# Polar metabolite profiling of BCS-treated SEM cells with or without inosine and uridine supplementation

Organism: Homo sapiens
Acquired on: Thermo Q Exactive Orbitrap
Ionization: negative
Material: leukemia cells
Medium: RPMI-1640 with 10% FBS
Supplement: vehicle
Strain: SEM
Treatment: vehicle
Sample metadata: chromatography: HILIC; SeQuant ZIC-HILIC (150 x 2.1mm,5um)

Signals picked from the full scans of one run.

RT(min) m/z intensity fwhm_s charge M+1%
15.77 157.052 2.4e4 10 - -
15.77 125.037 2.2e4 10 - -
15.77 127.041 2.1e4 15 - -
15.77 126.906 2.0e4 6 - -
15.77 398.873 1.6e4 37 - -
15.79 363.977 2.2e5 26 1 13
15.79 218.945 3.7e4 173 - -
15.81 128.037 6.1e5 12 - -
15.81 111.010 3.8e5 12 - -
15.81 112.989 1.9e5 7 - -
15.81 206.031 2.3e4 84 - -
15.81 250.145 2.0e4 9 - -
15.81 96.962 1.5e4 9 - -
15.84 150.021 2.3e4 18 - -
15.84 279.939 1.6e4 12 - -
15.86 169.099 2.5e4 40 - -
15.86 127.078 1.9e4 16 - -
15.86 216.993 1.8e4 15 - -
15.86 543.952 1.8e4 18 - -
15.88 135.046 3.0e4 50 - -
15.88 176.934 2.9e4 70 - -
15.88 329.925 2.9e4 45 - -
15.88 586.992 2.7e4 54 - -
15.88 174.938 2.6e4 76 - -
15.88 335.902 2.5e4 51 - -
15.88 314.006 2.0e4 24 - -
15.88 112.939 2.0e4 17 - -
15.88 360.971 1.9e4 26 - -
15.88 353.975 1.9e4 13 - -
15.88 276.901 1.9e4 16 - -
15.88 144.977 1.9e4 18 - -
15.88 196.911 1.8e4 16 - -
15.88 297.047 1.7e4 11 - -
15.88 456.939 1.6e4 9 - -
15.90 127.005 3.7e5 7 - -
15.90 499.149 3.4e4 51 - -
15.90 312.894 2.7e4 115 - -
15.90 309.984 2.3e4 21 - -
15.90 77.970 2.2e4 44 - -
15.90 226.182 2.1e4 38 - -
